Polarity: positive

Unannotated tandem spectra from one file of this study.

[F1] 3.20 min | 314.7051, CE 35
102.0921   2
154.0863   10
171.1128   9
172.0968   10
189.1241   6
196.1445   12
197.1300   3
214.1551   7
215.1407   3
242.1680   69
269.1755   3
269.1989   3
287.2076   45
288.2133   5
296.0706   3
296.6943   9
297.1973   3
297.2263   2
305.6710   3
305.6996   100
306.2029   24
306.7065   4
308.2100   3

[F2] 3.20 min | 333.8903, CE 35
154.0862   27
172.0968   66
173.1001   6
184.1208   4
189.1234   9
197.1284   3
205.0981   3
214.1551   3
215.1393   5
245.1497   6
271.1853   10
278.1784   5
280.1797   3
288.1923   4
290.6939   11
291.1868   5
298.1070   5
299.6995   100
300.2010   31
300.7022   5
308.2129   8
311.8563   14
315.1968   3
315.2381   10
321.8837   7
322.2123   11
327.8865   39
328.2172   13

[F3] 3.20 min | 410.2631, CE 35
148.0969   16
154.0863   23
172.0969   42
191.1393   4
197.1285   9
215.1390   32
263.1601   68
264.1635   7
279.1864   29
279.6883   8
288.1916   4
301.1755   7
306.2022   24
315.1969   9
315.7137   4
324.7179   88
325.2195   24
327.7126   4
336.7179   100
337.2192   32
337.7215   6
367.2337   11
379.7362   8
383.9203   5
385.2449   7
400.7674   6
401.2576   41
401.7584   14

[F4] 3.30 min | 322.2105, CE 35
154.0862   5
171.1128   2
172.0968   8
189.1234   2
242.1500   3
278.1785   8
304.1999   4
308.2130   6
313.2052   100
313.6961   42
314.1977   11
314.6998   3

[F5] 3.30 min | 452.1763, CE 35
181.0598   16
185.0547   5
199.0705   8
217.0810   53
218.0847   4
245.0760   100
246.0797   10
270.1077   4
298.1027   7
316.1133   24
317.1164   3
317.1952   3
348.1402   2
373.1350   4
383.6591   8
384.1602   3
407.8297   2
417.1612   3
420.4896   3
426.1651   3
426.4979   3
435.2945   4
439.1749   8
439.6764   4
440.1689   15
440.5011   14
440.8336   6

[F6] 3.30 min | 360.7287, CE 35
154.0862   10
171.1127   7
172.0968   6
189.1233   5
197.1285   4
227.1389   6
243.1615   3
270.1812   10
287.6997   3
288.1916   52
288.6933   5
289.1950   5
296.7050   5
306.1916   12
306.6932   3
312.8706   8
313.2051   3
315.1969   36
315.6983   9
324.1918   4
342.2022   100
342.7181   5
343.2058   15
343.2335   5
351.7232   36
352.2189   11
352.7166   3

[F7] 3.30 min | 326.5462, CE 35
133.0858   4
154.0862   48
155.0370   14
155.0895   5
172.0968   100
173.1003   9
184.1204   10
197.1285   19
215.1389   61
216.1423   6
221.1388   11
230.1442   58
251.1734   5
252.1669   8
260.1787   19
263.1601   18
263.8404   8
270.1810   3
271.2269   4
276.1775   5
278.1884   6
288.1917   12
297.1966   4
303.9190   6
306.1949   31
316.6836   7
317.1807   9
320.2147   4

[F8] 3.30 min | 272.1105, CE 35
139.0499   67
143.0312   9
152.0681   8
159.0138   17
165.0906   12
191.0387   8
194.0961   11
200.0440   13
212.1026   15
212.9438   29
226.0684   100
226.1074   11
228.0151   9
228.0300   40
230.8897   15
231.0176   11
245.0333   10
248.8796   31
248.9001   39
249.0279   11
253.1944   16
253.2162   13
253.9583   18
254.1011   12
254.9533   55
255.1343   8
255.2105   10
266.9115   9

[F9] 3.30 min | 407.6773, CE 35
159.0916   13
188.0706   12
205.0972   14
244.1079   4
259.0745   7
260.0782   9
262.1185   19
288.0757   4
321.6532   4
331.1398   4
341.1588   13
341.6597   4
348.0956   6
350.1638   100
350.6652   33
351.1663   6
377.1451   9
383.9467   8
389.1213   4
389.1852   5
389.6669   9
390.1329   7
390.1672   13
397.6550   6
398.1563   7
398.6736   97
399.1698   42
399.6699   10

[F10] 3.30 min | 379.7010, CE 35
201.1233   4
266.9586   6
362.1838   8
370.6955   100
371.1964   36
371.6978   6

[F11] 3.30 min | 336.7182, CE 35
154.0862   38
155.0894   3
172.0967   100
173.1001   7
197.1282   3
215.1388   9
245.1495   9
251.1732   22
263.1599   48
264.1632   5
264.1809   3
273.1863   3
288.1916   22
306.1902   9
306.6920   3
315.1966   5
327.7125   19
328.2136   4

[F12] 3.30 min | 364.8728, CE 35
129.1013   24
131.0806   8
159.0754   10
199.1069   60
207.1320   8
226.1544   9
227.1019   100
228.1053   8
234.9271   10
244.0631   7
244.1649   23
262.1466   19
297.1600   14
297.1913   27
305.0536   57
306.7654   7
318.9420   11
319.9503   8
320.0555   10
323.0646   50
327.1842   8
332.1766   12
336.9534   19
341.1814   40
341.2362   11
341.6831   9
347.9753   7
354.9640   12

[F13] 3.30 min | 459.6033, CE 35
175.0896   30
203.0845   32
217.0815   26
245.0765   45
316.1132   27
387.1436   19
430.7000   60
430.9521   37
431.2012   21
440.4538   19
440.7040   24
440.9544   24
444.9549   79
445.2065   88
445.4563   27
446.3999   53
446.8001   35
447.1544   100
448.1564   20
448.9947   18
450.0013   21
450.2032   19
450.4026   26
452.3983   79
452.7975   33
452.8902   15
452.9989   21
453.2267   21

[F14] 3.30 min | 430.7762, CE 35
154.0862   20
172.0967   61
173.1001   4
189.1232   4
217.0815   4
254.1496   4
263.1601   76
264.1637   7
298.1146   13
299.6997   29
300.2013   9
311.1716   5
318.9212   5
320.9189   8
336.2258   5
336.7176   44
337.2195   14
345.2312   100
345.7327   32
346.2338   5
360.0287   4
368.2287   5
385.2441   11
412.2178   6
413.2032   4
421.7706   32
422.2637   33
422.7636   12

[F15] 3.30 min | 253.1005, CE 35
104.1068   4
114.0660   2
120.0805   2
162.1151   2
181.0793   4
209.1105   100
210.1141   6
217.1947   2
224.0917   3
235.1069   3
235.2054   4

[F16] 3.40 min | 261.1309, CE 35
95.0490   5
130.0860   2
132.0806   9
135.0027   2
146.0963   4
150.0913   8
162.0909   2
176.0704   3
197.0706   4
204.0653   14
214.0973   2
214.1436   3
215.0815   100
216.0850   8
226.1225   8
233.1646   2
237.9081   5
238.0160   6
243.0427   3
243.0765   3
243.2106   5
244.1180   5
244.1328   37

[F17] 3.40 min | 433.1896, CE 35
143.1179   11
171.1128   74
187.0712   15
241.0818   9
259.0922   21
272.1604   10
290.1457   51
300.1552   47
307.1323   44
316.1137   14
330.1263   11
339.1313   55
348.1365   33
366.6707   62
367.1721   20
373.1828   67
374.1861   8
375.6760   12
377.1482   8
388.1169   18
392.1851   13
401.1897   100
401.6915   34
410.1864   8
411.1874   10
415.1792   10
424.1840   90
424.6854   34

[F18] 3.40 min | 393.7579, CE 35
154.0858   21
172.0964   48
173.0997   3
189.1230   9
290.6943   14
291.1865   4
299.6996   100
300.2008   30
300.7022   5
308.2127   6
342.2024   3
352.1932   3
358.9960   4
367.2339   3
375.7473   6
376.2395   6
384.2610   10
384.7527   68
385.2456   89
385.7455   26
386.2472   5

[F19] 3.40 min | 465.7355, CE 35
147.0765   7
197.1285   9
215.1390   8
225.1234   11
241.0818   9
243.1340   6
258.1085   15
286.1512   2
303.1776   98
304.1808   11
315.1300   3
325.1871   2
335.6669   22
336.1664   6
344.6722   30
345.1734   9
353.1818   78
354.1851   13
371.1924   7
374.2147   17
375.2171   3
401.2144   2
414.2086   2
431.2361   100
432.2388   18
447.7249   11
448.2241   7

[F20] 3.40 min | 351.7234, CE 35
154.0863   14
171.1128   7
172.0968   12
189.1235   5
194.1338   2
197.1284   3
215.1390   4
227.1389   5
270.1812   30
271.1848   3
278.6945   4
279.1861   20
287.6996   5
288.1900   5
306.1915   4
315.1967   11
315.6988   3
324.1920   4
329.3233   5
333.7125   3
342.2022   100
342.6585   2
342.7180   51
343.1573   4
343.2059   10
343.2340   10

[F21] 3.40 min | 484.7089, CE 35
381.6580   2
390.6636   4
402.6690   10
403.1696   5
411.6741   25
412.1755   9
420.1875   7
420.6850   4
431.2358   2
466.6982   8
467.1929   9
467.6916   4
475.7035   100
476.2031   45
476.7032   10

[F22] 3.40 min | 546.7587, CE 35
246.1559   3
332.6632   2
479.2403   3
502.2339   2
511.2399   10
511.7410   5
514.7592   100
515.2600   47
515.7614   12
537.7529   5
538.2490   4

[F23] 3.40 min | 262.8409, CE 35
154.0863   34
155.0896   3
172.0969   100
173.1003   8
184.1208   91
189.1235   5
193.1261   57
196.1446   4
197.1286   3
208.8148   3
214.1552   7
214.8174   16
215.1510   3
220.1587   2
250.8342   23
251.1617   15

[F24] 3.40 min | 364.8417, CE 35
130.0863   12
143.1178   14
146.0598   3
147.1127   32
163.0863   10
171.1127   66
172.1163   2
174.1236   18
246.1560   15
259.0923   4
259.1457   3
300.1548   11
316.1132   4
329.6662   5
332.6631   100
333.1643   27
333.6625   8
336.9525   7
341.1624   18
343.8427   48
344.1769   11
346.0364   5
347.1234   10
347.1709   5
356.1800   5

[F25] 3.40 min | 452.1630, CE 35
217.0817   3
245.0767   5
272.1354   5
317.1957   3
324.2003   2
335.0564   4
354.1467   6
362.1589   5
362.6502   72
363.1517   26
363.6523   6
386.1457   13
391.2839   4
394.1574   14
395.1507   50
407.1653   12
407.6669   5
411.1584   5
411.6511   4
420.1636   100
420.6651   36
421.1660   7
434.2381   3
435.2233   3
435.2946   6
443.1574   18
443.6519   12
444.1522   4

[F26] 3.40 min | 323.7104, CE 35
154.0862   7
172.0968   23
191.0427   4
196.1445   3
230.1439   4
263.1601   13
314.7055   10
315.1970   100
315.6980   26
316.1992   4

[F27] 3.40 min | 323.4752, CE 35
101.0708   2
147.0761   2
197.1285   4
210.9974   2
225.1229   3
235.1074   3
265.0227   2
268.7816   3
292.0872   2
300.1178   5
301.0923   19
302.7986   8
303.1319   3
305.2476   4
306.1200   6
311.7958   100
312.1301   47
314.1004   2
317.8052   12

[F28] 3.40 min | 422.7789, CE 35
154.0862   38
172.0967   9
197.1284   27
215.1390   100
216.1425   9
263.1602   3
270.1812   21
288.1918   11
292.2229   6
295.1742   4
306.2022   98
307.2056   13
315.7126   31
316.2141   9
326.2076   4
328.7207   5
336.7189   4
342.2019   7
367.2336   3
385.2446   17
392.2518   18
392.7544   9
405.1803   4
405.2690   4
412.7663   4
413.2806   4
413.7740   38
414.2751   14

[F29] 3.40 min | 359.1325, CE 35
194.0535   6
195.0376   2
212.0641   100
213.0672   3
341.1222   2
341.3042   13
342.1056   6

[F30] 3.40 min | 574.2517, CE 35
175.0895   30
203.0847   36
253.7937   5
307.0191   6
316.1137   17
318.1109   39
341.2692   6
382.8880   6
383.2762   6
419.1568   6
447.1556   10
474.8379   6
501.9070   5
502.2387   9
518.1927   7
551.9901   5
552.4841   7
556.5454   100
556.7440   6
560.0152   6
562.2523   49
562.5011   76
562.7519   8
563.0024   27
563.2548   7
564.6669   6
565.2479   18
566.1110   5

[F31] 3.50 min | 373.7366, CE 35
154.0862   39
155.0896   3
172.0968   15
197.1285   33
198.1321   3
215.1390   100
216.1426   8
227.1390   6
228.1229   7
245.1495   71
246.1530   6
270.1811   5
279.1862   3
288.1916   18
300.7077   4
306.2023   43
307.2058   5
310.2046   13
310.7062   3
327.7126   14
328.2149   5
343.2098   8
343.7116   2
355.7258   2
355.9743   3
364.2398   19
364.7309   51
365.2321   14

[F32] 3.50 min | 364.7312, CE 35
154.0862   29
155.0895   2
172.0968   9
173.1285   3
197.1285   26
198.1320   2
215.1390   44
216.1427   4
245.1496   3
269.1735   2
270.1812   9
278.1784   4
279.1857   6
288.1916   6
292.7101   6
319.1995   10
319.7009   4
328.2046   43
328.7061   12
329.2072   2
334.2046   19
334.7042   5
343.2339   4
355.2345   6
355.7258   100
356.2245   27
356.7262   3

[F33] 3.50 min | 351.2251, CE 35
154.0863   61
155.0896   4
172.0969   96
173.1002   7
197.1286   31
198.1321   3
215.1391   100
216.1427   9
221.1390   24
230.1443   65
243.1620   6
252.1670   28
263.1602   29
264.1635   3
270.1812   10
276.1776   12
288.1919   43
288.8543   5
289.1954   4
297.1970   53
297.6986   15
298.1999   3
302.8672   6
306.2025   24
330.8744   15
331.2089   7
331.2341   6
333.7235   9

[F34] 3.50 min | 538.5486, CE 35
159.0761   13
187.0713   70
201.0867   19
316.1136   79
323.1344   13
341.1453   64
369.1400   84
370.1432   13
387.1509   100
426.1614   13
442.1803   18
444.1717   15
464.5192   34
464.8537   13
470.5235   37
470.8575   24
471.1915   13
476.5273   31
476.8609   24
477.6994   47
478.2000   18
514.8697   14
515.2032   18
518.1969   28
518.5326   23
526.5414   78
526.8746   59
527.2083   21

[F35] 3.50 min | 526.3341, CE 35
154.0862   10
172.0967   14
197.1286   13
215.1390   48
216.1427   4
263.1601   43
264.1635   5
288.1915   5
306.2023   64
307.2054   7
367.2335   3
373.7367   9
374.2393   3
395.2573   39
395.7586   14
419.2685   17
419.7692   6
440.7891   100
441.2905   45
441.7928   6
459.2811   20
460.2825   4
484.3131   8
502.3242   15
508.3236   7
509.3086   4
516.8316   4
517.3290   11

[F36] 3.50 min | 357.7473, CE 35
154.0861   7
172.0967   10
197.1285   2
215.1390   2
264.1910   7
265.2525   2
266.1139   3
327.2207   26
327.7226   6
348.7418   100
349.2434   33
349.7459   5

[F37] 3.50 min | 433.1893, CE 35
154.0861   18
171.1127   42
172.0967   47
259.0924   11
263.1601   56
272.0204   15
288.1916   13
290.1458   38
300.1553   27
307.1320   22
316.9391   14
339.1314   27
348.1364   19
366.6705   33
367.1718   9
373.1825   40
373.7364   100
374.2375   41
374.7391   12
388.0683   14
388.1172   11
401.1897   55
401.6913   24
415.2531   18
419.2677   18
419.7692   9
424.1839   58
424.6853   22

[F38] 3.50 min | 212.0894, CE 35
70.0645   24
84.0414   23
86.0958   19
113.9631   12
114.0659   17
134.0960   40
151.0362   54
154.9358   18
164.0819   11
165.0881   15
166.0858   11
166.1222   10
169.0469   46
171.9386   37
172.9466   21
181.0840   10
183.1490   23
189.0059   11
189.9486   33
189.9922   16
193.0857   62
193.0968   10
193.1221   14
193.9296   10
194.0789   100
194.0919   75
194.1173   24
194.1279   11

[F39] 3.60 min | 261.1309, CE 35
135.0023   34
191.0812   23
203.0227   17
215.0846   100
215.9838   51
216.0539   23
216.1227   13
217.0376   16
218.0938   65
219.0761   16
219.8975   27
221.0333   13
233.1646   11
234.0184   47
234.0646   29
237.9081   75
238.0160   17
238.9453   10
242.1024   14
242.1384   13
243.0428   22
243.1004   34
243.1128   12
243.1738   10
243.2108   30
243.9672   16
244.1184   16
244.9628   59

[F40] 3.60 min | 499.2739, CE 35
258.1083   3
276.1188   3
328.1840   9
353.1816   27
371.2264   100
372.2292   12
425.2364   2
438.2205   5
481.2637   9
482.2244   7

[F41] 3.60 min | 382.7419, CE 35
154.0862   54
155.0895   4
172.0968   77
173.1002   6
197.1284   28
215.1390   100
216.1427   9
247.2419   3
263.1601   55
264.1636   6
270.1810   2
288.1918   14
288.6834   5
297.1969   20
297.6986   5
306.2022   47
307.2052   6
352.2153   6
361.2443   5
365.1346   4
365.3200   3
373.7365   19
374.2382   5

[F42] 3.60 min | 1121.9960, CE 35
665.9561   4
677.9763   3
765.9503   6
777.9696   16
789.9897   6
877.9636   30
878.9561   5
889.9838   32
969.9716   3
989.9774   100
990.9817   10
1121.9982   7

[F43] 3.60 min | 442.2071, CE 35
248.1642   3
266.1749   100
267.1784   10
285.0691   2
315.1568   5
315.1802   7
382.0553   6
404.0403   2
406.0408   2
424.1966   20
425.1994   3
425.3112   3

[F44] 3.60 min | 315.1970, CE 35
154.0863   35
155.0896   2
171.1129   3
172.0969   100
173.1001   7
184.1207   2
230.1540   2
243.1759   16
263.1602   36
264.1637   3
306.1916   4
306.7081   8

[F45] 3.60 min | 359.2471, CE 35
154.0863   5
172.0969   6
215.1392   4
265.1891   18
319.7154   2
328.2292   2
328.7208   35
329.2220   12
349.7509   8
350.2421   100
350.7426   36
351.2438   6

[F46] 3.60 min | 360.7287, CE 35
154.0862   31
155.0896   2
166.1075   5
172.0968   89
173.1001   6
184.1205   3
197.1286   2
215.1390   3
230.1540   5
245.1495   2
263.1601   96
264.1637   10
275.1839   68
278.1785   5
288.1916   4
315.1968   100
315.6984   30
316.1992   4
330.2003   4
343.2343   4
351.7229   24
352.2144   24
352.7172   8

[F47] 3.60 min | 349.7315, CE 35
154.0862   8
172.0968   9
197.1285   3
215.1390   9
232.1657   2
246.0648   2
255.1765   3
256.1752   7
269.1732   2
290.6945   3
297.1918   3
299.6996   47
300.2012   14
300.7020   2
319.2051   27
319.7064   8
330.9959   3
335.7340   6
336.2358   2
340.7261   100
341.2280   30
341.7290   5

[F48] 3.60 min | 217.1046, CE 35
72.0808   16
90.0551   16
97.0284   10
105.0699   32
118.0863   20
126.0913   33
145.0759   14
156.1382   12
170.0963   10
170.1175   11
171.1127   57
171.9816   9
174.0212   9
174.9687   15
190.0160   10
194.9739   18
198.0914   18
198.1123   83
199.1076   52
199.1450   9
200.0377   22
200.0915   21
200.1071   9
200.1280   53
202.0169   41
203.0246   100
205.9872   21
212.9843   11

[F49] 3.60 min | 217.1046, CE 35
72.0808   5
80.9479   30
84.0807   6
84.9597   11
90.9765   5
126.0913   34
128.0703   5
136.0756   100
137.0789   25
155.0703   9
161.1323   6
170.1174   13
171.1126   13
172.0965   5
173.0802   5
174.0211   14
174.9686   5
189.0068   6
190.0160   15
198.1123   86
199.1063   18
200.0717   5
200.0916   11
200.1279   52
202.0169   20
203.0245   43
205.0019   5
207.0174   33

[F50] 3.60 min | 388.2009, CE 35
129.1008   4
142.0849   2
187.1065   74
188.1102   5
215.1015   54
216.1053   5
316.1245   2
334.1351   7
335.6791   6
343.1970   5
357.1755   3
364.7983   6
365.6897   3
365.8286   7
369.3501   4
370.1903   4
370.6817   9
371.1832   3
371.2262   4
379.1952   100
379.6909   45
380.1893   8
382.8082   5

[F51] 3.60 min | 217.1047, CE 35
84.0807   8
126.0914   22
133.1010   7
147.1166   7
155.0703   7
161.1324   7
170.0965   9
170.1176   40
171.1130   8
172.0966   6
172.1122   6
174.0913   6
174.1122   6
174.9690   14
176.0707   7
188.9848   6
189.1025   7
190.0165   6
190.0861   8
198.1125   85
199.0864   8
199.0966   6
199.1080   14
200.0712   7
200.0918   36
200.1282   38
202.0170   19
203.0248   100
